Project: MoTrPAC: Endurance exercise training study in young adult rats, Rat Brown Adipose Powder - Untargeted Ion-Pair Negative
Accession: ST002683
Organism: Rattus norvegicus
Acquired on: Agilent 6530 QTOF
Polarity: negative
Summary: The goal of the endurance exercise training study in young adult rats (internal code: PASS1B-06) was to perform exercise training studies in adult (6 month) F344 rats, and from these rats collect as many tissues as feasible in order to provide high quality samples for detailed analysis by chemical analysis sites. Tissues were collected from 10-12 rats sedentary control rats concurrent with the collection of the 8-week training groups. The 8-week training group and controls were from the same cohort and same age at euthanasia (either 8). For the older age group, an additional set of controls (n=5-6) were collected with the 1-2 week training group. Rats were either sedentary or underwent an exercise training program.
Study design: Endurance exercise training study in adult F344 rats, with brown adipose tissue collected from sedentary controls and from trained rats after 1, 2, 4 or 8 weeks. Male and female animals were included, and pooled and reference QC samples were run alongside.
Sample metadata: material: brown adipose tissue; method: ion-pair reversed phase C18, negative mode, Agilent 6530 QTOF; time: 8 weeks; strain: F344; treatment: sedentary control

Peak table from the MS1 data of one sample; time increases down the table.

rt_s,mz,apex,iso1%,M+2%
10,452.914,3.0e3,-,-
20,468.887,2.4e3,-,-
30,618.918,2.4e3,-,-
40,618.917,2.3e3,-,-
42,552.891,3.2e3,-,-
43,600.952,2.4e3,-,-
47,622.972,3.1e3,-,-
47,368.917,2.8e3,-,-
48,680.960,2.6e3,-,-
48,410.938,2.5e3,-,-
51,492.946,3.1e3,-,-
51,562.984,2.4e3,-,-
56,616.928,3.5e3,-,-
56,130.944,3.1e3,-,-
57,158.939,3.4e3,-,-
58,99.926,2.8e3,-,-
60,766.995,7.1e3,-,-
61,1106.927,1.0e4,-,-
61,1064.931,6.7e3,-,-
62,650.041,8.5e3,-,-
63,486.029,1.2e4,-,-
63,758.974,9.9e3,-,-
63,938.962,8.4e3,-,-
63,980.061,7.8e3,-,-
63,1116.953,7.8e3,-,-
63,388.047,7.0e3,-,-
63,578.987,6.8e3,-,-
63,224.035,6.7e3,-,-
63,774.950,6.1e3,-,-
63,1118.949,5.9e3,-,-
63,203.034,5.9e3,-,-
63,1036.945,5.9e3,-,-
63,383.023,5.7e3,-,-
63,864.978,5.3e3,-,-
63,1120.959,4.1e3,-,-
63,547.035,3.5e3,-,-
63,924.995,2.6e3,-,-
64,772.950,1.2e4,-,-
64,496.979,9.2e3,-,-
64,1034.947,8.4e3,-,-
64,952.940,8.2e3,-,-
64,1132.937,6.4e3,43,80
64,954.937,6.3e3,-,-
64,870.933,6.3e3,-,-
64,1050.930,5.6e3,-,-
64,690.945,4.3e3,-,-
64,872.931,4.0e3,-,-
64,968.921,3.7e3,-,-
65,323.012,1.2e4,-,-
65,700.963,8.0e3,-,-
65,1016.940,5.3e3,-,-
65,1048.951,4.6e3,-,-
65,240.009,4.4e3,-,-
65,505.082,3.3e3,-,-
65,999.965,2.9e3,-,-
65,1061.020,2.6e3,-,-
66,1104.866,1.2e4,-,-
66,254.980,1.1e4,-,-
66,1188.873,1.1e4,-,-
66,896.927,1.0e4,-,-
66,926.876,9.1e3,-,-
66,550.924,9.0e3,-,-
66,648.905,8.9e3,-,-
66,618.957,8.8e3,-,-
66,716.938,8.8e3,-,-
66,744.887,8.2e3,-,-
66,994.908,8.1e3,-,-
66,1106.863,7.8e3,-,-
66,814.919,7.7e3,-,-
66,912.901,7.2e3,-,-
66,1022.859,7.1e3,-,-
66,1171.011,6.8e3,-,-
66,158.998,6.6e3,-,-
66,732.914,6.3e3,-,-
66,1098.950,6.2e3,-,-
66,1025.107,5.3e3,-,-
66,1146.938,5.3e3,93,-
66,1097.953,5.3e3,-,-
66,1195.940,4.7e3,-,-
66,1024.856,4.7e3,-,-
66,520.977,4.4e3,-,-
66,1007.002,4.3e3,-,-
66,1148.919,4.2e3,-,-
66,1023.922,4.2e3,-,-
66,227.113,4.0e3,-,-
66,1113.929,3.9e3,-,-
66,1081.970,3.9e3,-,-
66,783.052,3.6e3,-,-
66,1108.866,3.0e3,-,-
66,1156.448,2.6e3,-,-
67,991.019,1.1e4,-,-
67,1139.056,9.0e3,-,-
67,519.091,4.9e3,-,-
67,1187.927,4.1e3,-,-
67,827.011,3.7e3,-,-
67,983.006,2.8e3,-,-
71,116.929,8.6e3,-,-
71,234.976,8.5e3,-,-
71,981.020,3.2e3,-,-
73,268.104,4.5e3,-,-
73,74.025,3.4e3,-,-
73,150.079,3.4e3,-,-
74,573.223,1.1e4,-,-
74,471.152,1.0e4,-,-
74,345.143,8.5e3,-,-
74,375.154,6.4e3,-,-
74,757.270,6.0e3,-,-
75,971.209,1.1e4,-,-
75,535.143,1.0e4,-,-
75,721.179,1.0e4,-,-
75,918.262,8.7e3,-,-
75,750.199,6.7e3,-,-
75,1000.229,6.0e3,-,-
76,714.108,1.2e4,-,-
76,1096.224,9.5e3,37,-
76,616.131,8.0e3,-,-
76,841.120,6.2e3,-,-
76,1140.267,6.1e3,-,-
76,339.064,5.9e3,-,-
76,503.048,3.5e3,-,-
76,591.090,2.9e3,-,-
76,394.105,2.9e3,-,-
76,1187.640,2.8e3,-,-
76,521.033,2.7e3,-,-
77,304.072,3.5e3,-,-
77,376.033,3.0e3,-,-
77,111.948,2.4e3,-,-
77,278.981,2.4e3,-,-
78,720.163,6.5e3,-,-
78,595.148,5.9e3,-,-
78,666.211,3.1e3,-,-
78,299.104,2.7e3,-,-
78,89.025,2.6e3,-,-
79,466.124,1.1e4,22,-
79,649.298,9.7e3,-,-
79,271.005,5.2e3,-,-
79,906.387,5.0e3,-,-
79,286.060,4.9e3,-,-
79,518.227,4.3e3,-,-
79,174.089,3.9e3,-,-
79,601.203,3.7e3,-,-
80,366.110,1.0e4,-,-
80,714.277,9.8e3,-,-
80,708.223,9.6e3,-,-
80,261.132,8.9e3,-,-
80,118.051,8.9e3,-,-
80,628.178,7.5e3,-,-
80,426.131,7.1e3,-,-
80,454.136,6.6e3,-,-
80,166.030,5.0e3,-,-
80,634.233,4.7e3,52,-
80,277.060,3.9e3,-,-
80,334.082,3.7e3,-,-
80,298.115,3.6e3,-,-
80,131.081,3.0e3,-,-
80,157.038,2.9e3,-,-
81,283.114,5.3e3,-,-
81,472.179,4.8e3,-,-
81,796.284,4.4e3,34,-
81,273.158,4.3e3,-,-
81,1045.008,4.0e3,-,-
81,189.089,2.3e3,-,-
82,114.057,4.1e3,-,-
82,360.154,2.5e3,-,-
82,410.145,2.3e3,-,-
83,59.015,8.7e3,-,-
83,271.106,4.0e3,-,-
83,169.008,3.8e3,-,-
83,665.217,3.7e3,-,-
83,313.128,3.6e3,-,-
83,542.216,3.3e3,-,-
83,212.066,3.3e3,-,-
83,307.074,3.1e3,-,-
84,173.093,1.1e4,-,-
84,168.043,6.1e3,-,-
84,346.016,3.1e3,-,-
84,827.274,3.0e3,-,-
84,280.140,2.6e3,-,-
85,121.089,6.6e3,-,-
85,103.041,5.1e3,-,-
85,383.098,4.4e3,-,-
85,129.020,3.8e3,-,-
85,287.008,2.5e3,-,-
85,203.102,2.5e3,-,-
86,173.010,9.9e3,-,-
86,299.138,6.3e3,-,-
86,331.119,6.0e3,-,-
86,349.092,5.3e3,-,-
86,314.028,5.2e3,-,-
86,296.135,5.0e3,-,-
86,112.989,4.8e3,-,-
86,142.999,4.4e3,-,-
86,406.150,4.3e3,-,-
86,611.146,3.9e3,-,-
86,388.176,3.2e3,-,-
86,417.134,3.2e3,-,-
86,243.063,3.1e3,-,-
86,239.115,2.9e3,-,-
86,411.164,2.7e3,-,-
86,336.136,2.7e3,-,-
